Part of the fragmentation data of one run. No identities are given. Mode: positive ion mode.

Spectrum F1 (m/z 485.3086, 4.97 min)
413.269 / 999 | 412.278 / 770 | 470.292 / 712 | 319.244 / 655 | 338.249 / 622 | 414.269 / 549 | 375.805 / 508 | 386.471 / 434 | 326.937 / 426 | 380.155 / 426 | 439.288 / 426 | 241.195 / 401 | 321.083 / 401 | 407.974 / 401 | 121.111 / 393 | 217.023 / 393 | 370.879 / 377 | 375.022 / 377 | 452.277 / 377 | 186.117 / 369 | 304.359 / 369 | 431.269 / 369 | 100.058 / 360 | 260.959 / 360 | 263.182 / 360 | 310.827 / 360 | 157.042 / 352 | 130.045 / 344 | 107.081 / 336 | 476.287 / 336 | 319.299 / 328 | 340.260 / 319 | 158.077 / 311 | 217.152 / 311 | 259.902 / 311 | 289.076 / 311

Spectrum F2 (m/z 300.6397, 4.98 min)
159.089 / 999 | 226.118 / 906 | 222.142 / 890 | 128.072 / 781 | 207.900 / 781 | 122.107 / 765 | 154.101 / 750 | 163.017 / 750 | 225.148 / 734 | 286.211 / 734 | 114.857 / 718 | 290.102 / 718 | 154.959 / 687 | 245.982 / 687 | 253.135 / 687 | 260.207 / 687 | 192.067 / 672 | 230.150 / 672 | 134.977 / 656 | 197.909 / 656 | 125.037 / 640 | 198.103 / 640 | 204.140 / 640 | 244.143 / 609 | 149.985 / 593 | 209.795 / 593 | 255.183 / 593

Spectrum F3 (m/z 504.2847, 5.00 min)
379.658 / 999 | 115.960 / 926 | 147.081 / 926 | 406.841 / 890 | 358.835 / 872 | 149.096 / 854 | 463.889 / 854 | 359.185 / 836 | 133.975 / 818 | 279.042 / 799 | 116.076 / 781 | 200.071 / 781 | 247.100 / 781 | 251.109 / 781 | 378.348 / 781 | 275.159 / 763 | 310.911 / 763 | 194.155 / 745 | 241.062 / 726 | 405.221 / 726 | 428.990 / 726 | 354.074 / 690 | 144.077 / 672 | 150.094 / 672 | 260.197 / 672 | 374.799 / 654 | 387.215 / 636 | 250.104 / 618 | 257.115 / 618 | 293.134 / 618 | 391.929 / 599 | 486.023 / 599 | 487.252 / 599 | 250.167 / 581 | 119.082 / 563 | 242.935 / 563

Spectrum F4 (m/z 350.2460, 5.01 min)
292.188 / 999 | 274.218 / 926 | 238.900 / 424 | 206.882 / 297 | 231.105 / 291 | 287.184 / 291 | 231.941 / 285 | 195.926 / 279 | 290.109 / 279 | 244.125 / 272 | 132.088 / 260 | 276.197 / 260 | 322.136 / 254 | 107.085 / 248 | 273.126 / 248 | 101.056 / 242 | 136.074 / 242 | 158.908 / 242 | 242.188 / 236 | 276.227 / 236 | 227.116 / 230 | 257.080 / 230 | 293.192 / 230 | 348.248 / 230 | 137.076 / 224 | 137.094 / 212 | 216.098 / 212 | 237.009 / 212 | 272.199 / 212 | 135.074 / 206 | 213.068 / 206 | 246.897 / 206 | 290.896 / 206 | 348.203 / 206 | 199.081 / 200 | 205.062 / 200

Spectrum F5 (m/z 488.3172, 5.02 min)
413.262 / 999 | 470.284 / 854 | 412.280 / 472 | 414.264 / 300 | 375.924 / 263 | 173.091 / 259 | 193.978 / 254 | 285.059 / 254 | 452.265 / 250 | 227.023 / 227 | 316.013 / 227 | 353.242 / 223 | 396.255 / 223 | 447.290 / 218 | 370.234 / 213 | 395.250 / 213 | 368.886 / 209 | 142.086 / 204 | 258.146 / 204 | 339.259 / 204 | 380.689 / 200 | 415.276 / 200 | 460.836 / 195 | 370.947 / 191 | 337.961 / 186 | 394.103 / 186 | 454.844 / 186 | 395.807 / 182 | 251.171 / 177 | 254.729 / 177 | 265.194 / 177 | 347.839 / 177 | 281.034 / 173 | 436.234 / 173 | 140.034 / 168 | 269.130 / 168

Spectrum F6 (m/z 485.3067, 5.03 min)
412.281 / 999 | 430.290 / 570 | 448.289 / 274 | 428.849 / 252 | 133.071 / 215 | 390.145 / 200 | 385.376 / 185 | 319.191 / 181 | 417.833 / 178 | 453.050 / 178 | 203.134 / 174 | 447.492 / 174 | 158.079 / 166 | 447.210 / 166 | 341.159 / 163 | 384.415 / 159 | 482.299 / 159 | 405.384 / 155 | 412.334 / 155 | 478.243 / 155 | 433.304 / 152 | 472.255 / 152 | 472.679 / 152 | 313.164 / 148 | 437.798 / 148 | 353.204 / 144 | 395.249 / 144 | 414.286 / 144 | 299.723 / 141 | 392.831 / 141 | 337.250 / 137 | 368.872 / 137 | 460.166 / 137 | 485.310 / 137 | 114.069 / 133 | 230.164 / 133

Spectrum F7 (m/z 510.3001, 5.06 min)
205.136 / 999 | 273.073 / 999 | 327.989 / 999 | 250.179 / 977 | 341.061 / 957 | 443.297 / 957 | 289.898 / 935 | 376.759 / 935 | 507.304 / 935 | 214.089 / 914 | 351.778 / 914 | 353.160 / 892 | 369.825 / 872 | 388.144 / 872 | 417.850 / 872 | 419.243 / 850 | 464.673 / 829 | 412.751 / 807 | 508.268 / 807 | 474.257 / 787 | 283.187 / 722 | 337.161 / 722 | 176.888 / 702 | 320.024 / 702 | 265.159 / 680 | 371.208 / 680 | 437.254 / 680 | 448.340 / 680 | 508.327 / 680 | 300.841 / 659 | 402.808 / 659 | 251.099 / 637 | 257.105 / 637 | 383.912 / 637 | 408.235 / 616 | 466.013 / 616

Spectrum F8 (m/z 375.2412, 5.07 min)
260.199 / 999 | 300.220 / 474 | 300.192 / 372 | 286.212 / 356 | 358.199 / 327 | 205.145 / 299 | 148.073 / 282 | 218.060 / 271 | 303.887 / 265 | 274.221 / 260 | 180.111 / 243 | 261.202 / 243 | 169.101 / 237 | 301.239 / 237 | 95.088 / 231 | 150.088 / 226 | 229.019 / 226 | 159.117 / 220 | 318.904 / 220 | 331.240 / 220 | 107.084 / 215 | 116.030 / 215 | 220.893 / 209 | 307.157 / 209 | 359.208 / 209 | 193.100 / 203 | 336.880 / 203 | 341.881 / 203 | 330.226 / 198 | 233.161 / 192 | 318.204 / 192 | 319.205 / 192 | 329.211 / 192 | 343.241 / 192 | 144.051 / 186 | 207.110 / 186

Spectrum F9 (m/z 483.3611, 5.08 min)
337.250 / 999 | 412.284 / 940 | 227.143 / 579 | 319.243 / 494 | 413.292 / 430 | 376.095 / 276 | 405.153 / 276 | 161.129 / 271 | 117.073 / 266 | 169.027 / 266 | 266.177 / 266 | 122.165 / 260 | 227.175 / 250 | 446.534 / 244 | 167.098 / 239 | 223.141 / 239 | 331.966 / 239 | 465.799 / 239 | 235.131 / 234 | 250.174 / 234 | 179.082 / 229 | 287.197 / 229 | 67.030 / 223 | 187.161 / 223 | 239.187 / 223 | 261.107 / 223 | 382.292 / 223 | 428.842 / 223 | 253.103 / 218 | 320.238 / 218 | 339.127 / 218 | 159.112 / 213 | 199.143 / 213 | 228.140 / 213 | 236.167 / 213 | 121.104 / 207

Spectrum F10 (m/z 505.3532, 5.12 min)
279.118 / 999 | 130.051 / 670 | 244.012 / 633 | 156.053 / 621 | 114.056 / 561 | 427.852 / 561 | 403.787 / 548 | 435.253 / 548 | 370.840 / 536 | 149.057 / 524 | 368.028 / 524 | 486.264 / 512 | 441.538 / 487 | 481.753 / 487 | 185.113 / 475 | 267.113 / 475 | 404.363 / 475 | 223.989 / 463 | 402.272 / 451 | 471.036 / 438 | 306.135 / 426 | 357.203 / 426 | 425.858 / 426 | 475.522 / 426 | 125.056 / 414 | 455.209 / 414 | 358.092 / 402 | 437.211 / 402 | 397.060 / 390 | 415.237 / 390 | 420.200 / 390 | 437.332 / 390 | 453.148 / 378 | 486.257 / 378 | 503.307 / 378

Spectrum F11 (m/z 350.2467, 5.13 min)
292.190 / 999 | 274.219 / 384 | 137.061 / 328 | 234.193 / 314 | 226.115 / 254 | 260.210 / 254 | 133.106 / 227 | 158.099 / 227 | 274.180 / 227 | 230.926 / 222 | 297.920 / 222 | 275.181 / 213 | 305.202 / 208 | 272.153 / 204 | 291.126 / 204 | 332.226 / 199 | 93.070 / 194 | 275.215 / 194 | 169.111 / 185 | 199.030 / 185 | 150.004 / 180 | 302.863 / 180 | 172.006 / 176 | 151.943 / 171 | 165.112 / 171 | 173.052 / 171 | 269.140 / 171 | 293.186 / 171 | 172.061 / 166 | 190.058 / 166 | 227.026 / 166 | 196.093 / 162 | 234.896 / 162 | 327.221 / 162 | 200.147 / 157 | 150.092 / 153

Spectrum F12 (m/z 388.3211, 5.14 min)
253.126 / 999 | 358.238 / 880 | 300.092 / 749 | 255.086 / 736 | 338.155 / 723 | 149.023 / 683 | 312.190 / 683 | 266.096 / 670 | 326.872 / 644 | 121.101 / 605 | 135.114 / 605 | 187.142 / 605 | 251.118 / 605 | 158.126 / 592 | 163.141 / 592 | 381.914 / 579 | 145.051 / 565 | 218.960 / 565 | 277.100 / 565 | 371.254 / 565 | 185.095 / 552 | 291.853 / 552 | 243.081 / 539 | 350.878 / 539 | 173.091 / 526 | 179.007 / 526 | 191.179 / 526 | 221.097 / 526 | 304.157 / 526 | 330.155 / 513 | 327.077 / 500 | 356.223 / 500 | 360.201 / 500 | 326.203 / 486 | 266.239 / 473 | 269.150 / 460

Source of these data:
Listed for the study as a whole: Acropora, Porites
Acquired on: maXis
Method: maXis qTOF positive mode
Extract: 70% methanol
Material: coral or algae tissue disc
Transect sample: C
Setting: Vostok island
Title: Southern Line Islands Coral Interactions metabolome
MassIVE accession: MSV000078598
